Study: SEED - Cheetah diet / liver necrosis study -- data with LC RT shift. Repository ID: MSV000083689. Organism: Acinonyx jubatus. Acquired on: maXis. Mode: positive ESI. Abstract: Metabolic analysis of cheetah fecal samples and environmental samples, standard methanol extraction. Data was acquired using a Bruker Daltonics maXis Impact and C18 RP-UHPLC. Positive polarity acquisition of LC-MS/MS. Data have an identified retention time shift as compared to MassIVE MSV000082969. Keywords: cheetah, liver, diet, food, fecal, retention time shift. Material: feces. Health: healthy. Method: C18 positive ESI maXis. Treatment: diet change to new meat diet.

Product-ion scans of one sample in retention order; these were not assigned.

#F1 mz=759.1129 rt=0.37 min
121.0644 / 37 | 122.0673 / 3 | 138.0910 / 14 | 622.0296 / 100 | 623.0320 / 14

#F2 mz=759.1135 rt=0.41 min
121.0643 / 39 | 122.0678 / 3 | 138.0909 / 14 | 139.0957 / 2 | 540.0086 / 3 | 622.0286 / 100 | 623.0336 / 17 | 624.0297 / 2

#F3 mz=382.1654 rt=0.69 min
84.9591 / 9 | 138.0222 / 7 | 156.0332 / 12 | 174.0437 / 9 | 184.0279 / 100 | 185.0311 / 6 | 192.0527 / 3 | 202.0382 / 100 | 203.0415 / 7 | 220.0495 / 31 | 221.0527 / 3 | 255.1031 / 3 | 283.0966 / 16 | 301.1074 / 5

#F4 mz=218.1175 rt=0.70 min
82.0643 / 5 | 84.9600 / 3 | 100.0745 / 11 | 119.0488 / 12 | 122.0572 / 100 | 123.0615 / 5 | 128.0547 / 34 | 137.0596 / 99 | 138.0232 / 24 | 139.0556 / 3 | 146.0647 / 59 | 156.0323 / 62 | 160.0576 / 3 | 172.0051 / 13 | 174.0434 / 30 | 175.0517 / 3 | 176.9830 / 3 | 185.9887 / 3 | 192.0526 / 13

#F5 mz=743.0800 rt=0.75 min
122.0586 / 13 | 644.0109 / 100 | 645.0071 / 15 | 646.0203 / 4

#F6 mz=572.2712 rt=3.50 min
84.0428 / 4 | 84.0827 / 5 | 86.0949 / 21 | 101.0715 / 11 | 142.1233 / 5 | 143.1174 / 4 | 147.1112 / 6 | 169.1331 / 6 | 170.0934 / 5 | 171.1113 / 7 | 184.0666 / 7 | 185.0982 / 6 | 187.1445 / 100 | 188.1336 / 4 | 189.1184 / 4 | 206.0925 / 5 | 214.1224 / 5 | 215.1393 / 18 | 229.0958 / 7 | 241.1293 / 8 | 255.1085 / 5 | 260.1969 / 10 | 344.1178 / 11 | 426.1997 / 5 | 447.2565 / 12 | 474.3261 / 8 | 523.2129 / 8 | 541.2192 / 4 | 558.2428 / 6

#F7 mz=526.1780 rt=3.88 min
165.0930 / 3 | 196.9425 / 4 | 369.1760 / 5 | 387.1861 / 16 | 388.1914 / 3 | 405.1957 / 6 | 423.2089 / 4 | 425.1280 / 2 | 467.1334 / 4 | 485.1505 / 61 | 486.1503 / 15 | 487.1588 / 5 | 503.1638 / 100 | 504.1651 / 25 | 505.1594 / 9 | 521.1708 / 7

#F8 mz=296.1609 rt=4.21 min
110.0599 / 31 | 124.0749 / 100 | 125.0825 / 17 | 136.0736 / 20 | 164.0678 / 34 | 168.9885 / 5 | 211.1207 / 31 | 212.1279 / 9 | 224.1349 / 6 | 225.1109 / 5 | 225.1368 / 17 | 226.1351 / 8 | 253.1334 / 5 | 256.1152 / 5 | 269.1270 / 13 | 270.1388 / 13 | 271.1432 / 8 | 283.1458 / 9 | 284.1491 / 12 | 285.1602 / 43 | 286.1635 / 9

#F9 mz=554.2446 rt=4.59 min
165.0909 / 6 | 536.2375 / 10 | 537.2405 / 6 | 551.3682 / 11 | 554.2443 / 100

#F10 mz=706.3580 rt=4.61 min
458.2078 / 100 | 459.2107 / 32 | 460.2134 / 8 | 510.2668 / 3 | 582.2847 / 6 | 591.3148 / 5 | 592.3156 / 3 | 644.0130 / 4 | 706.3583 / 44

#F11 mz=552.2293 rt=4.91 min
81.0694 / 3 | 107.0829 / 2 | 126.0264 / 3 | 136.9243 / 3 | 145.1038 / 3 | 147.1150 / 5 | 161.1305 / 5 | 174.1406 / 3 | 215.1806 / 3 | 243.2100 / 3 | 251.1798 / 3 | 319.1526 / 3 | 349.0555 / 3 | 357.2768 / 3 | 393.2174 / 2 | 395.2252 / 84 | 396.2285 / 24 | 397.2270 / 4 | 399.1143 / 3 | 411.2050 / 11 | 413.2372 / 100 | 414.2395 / 30 | 415.2405 / 4 | 417.1252 / 4 | 431.2466 / 31 | 432.2517 / 8 | 449.2560 / 3 | 493.1929 / 81 | 494.1948 / 30 | 495.1899 / 6 | 511.2033 / 47 | 512.2071 / 12 | 513.2064 / 8 | 528.2347 / 2 | 549.3474 / 8 | 550.3460 / 3

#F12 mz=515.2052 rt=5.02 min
121.1026 / 6 | 142.9388 / 75 | 144.9337 / 6 | 355.2609 / 7 | 395.2541 / 100 | 396.2617 / 23 | 435.2477 / 8 | 480.2778 / 15
